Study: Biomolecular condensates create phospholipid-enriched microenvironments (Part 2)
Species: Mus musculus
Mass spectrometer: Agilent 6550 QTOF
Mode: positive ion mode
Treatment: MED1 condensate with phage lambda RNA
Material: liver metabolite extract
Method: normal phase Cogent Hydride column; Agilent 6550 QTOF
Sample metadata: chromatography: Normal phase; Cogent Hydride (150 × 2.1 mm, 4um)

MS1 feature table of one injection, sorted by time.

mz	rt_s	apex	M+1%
166.1	22	9.4e2	-
95.1	22	2.4e3	-
469.4	22	1.2e3	-
538.5	22	1.2e3	-
183.2	22	1.1e3	-
155.1	22	9.3e2	-
277.2	22	9.3e2	-
305.2	22	8.9e2	-
349.3	22	8.1e2	-
466.4	22	7.6e2	-
479.5	22	6.8e2	-
158.2	24	5.3e3	-
139.1	24	3.4e3	-
111.1	24	2.6e3	-
360.3	24	1.1e3	-
135.1	24	1.1e3	-
451.5	24	1.0e3	-
169.2	24	9.3e2	-
421.4	24	8.6e2	-
198.1	24	7.9e2	-
432.3	24	7.1e2	-
580.6	24	7.0e2	-
220.2	24	6.9e2	-
262.2	24	6.6e2	-
157.1	24	3.6e3	-
143.1	24	3.1e3	-
251.2	24	2.6e3	-
274.2	24	2.5e3	-
271.2	24	2.0e3	-
256.2	24	1.7e3	-
454.5	24	1.2e3	-
304.2	24	9.4e2	-
261.2	24	6.6e2	-
394.4	24	6.5e2	-
291.2	26	9.0e2	-
366.3	26	8.3e2	-
537.5	26	7.3e2	-
428.4	26	1.2e3	-
208.1	26	1.1e3	-
402.4	26	8.3e2	-
500.4	26	8.3e2	-
552.6	26	8.1e2	-
210.2	26	7.2e2	-
417.3	26	7.0e2	-
278.2	26	6.0e2	-
124.1	27	1.5e3	-
149.1	27	1.2e3	-
493.5	27	8.5e2	-
282.2	27	8.4e2	-
481.5	27	8.3e2	-
290.2	27	8.2e2	-
196.1	27	6.5e2	-
391.3	28	4.1e3	-
130.2	28	2.6e3	-
400.4	28	2.2e3	-
426.4	28	1.9e3	-
270.2	28	1.6e3	-
304.3	28	1.1e3	-
396.4	28	8.6e2	-
113.1	28	6.9e2	-
95.1	29	3.9e3	-
538.5	29	1.5e3	-
99.1	29	1.4e3	-
465.4	29	1.3e3	-
165.1	29	1.2e3	-
552.5	29	1.2e3	-
441.4	29	1.1e3	-
85.1	29	1.1e3	-
267.3	29	8.8e2	-
268.2	29	8.6e2	-
359.3	29	8.5e2	-
366.4	29	8.3e2	-
303.2	29	7.8e2	-
371.3	34	2.9e4	-
136.1	35	3.9e4	-
325.3	35	3.8e4	31
127.1	35	3.1e4	-
675.1	35	3.0e4	49
118.1	35	2.8e4	-
344.2	35	2.5e4	-
419.3	35	2.2e4	-
344.0	36	3.6e4	-
966.2	36	3.6e4	-
132.1	36	3.3e4	-
633.1	36	3.3e4	64
384.0	36	2.7e4	38
400.3	36	2.7e4	-
414.4	36	2.6e4	-
377.1	36	2.5e4	-
465.1	36	2.4e4	-
671.1	36	2.3e4	-
177.1	36	2.3e4	-
302.0	36	2.3e4	-
428.4	36	2.2e4	-
147.1	36	2.1e4	-
700.0	36	2.0e4	-
406.0	36	1.9e4	-
251.2	36	1.9e4	-
217.1	36	1.8e4	-
159.1	36	1.7e4	-
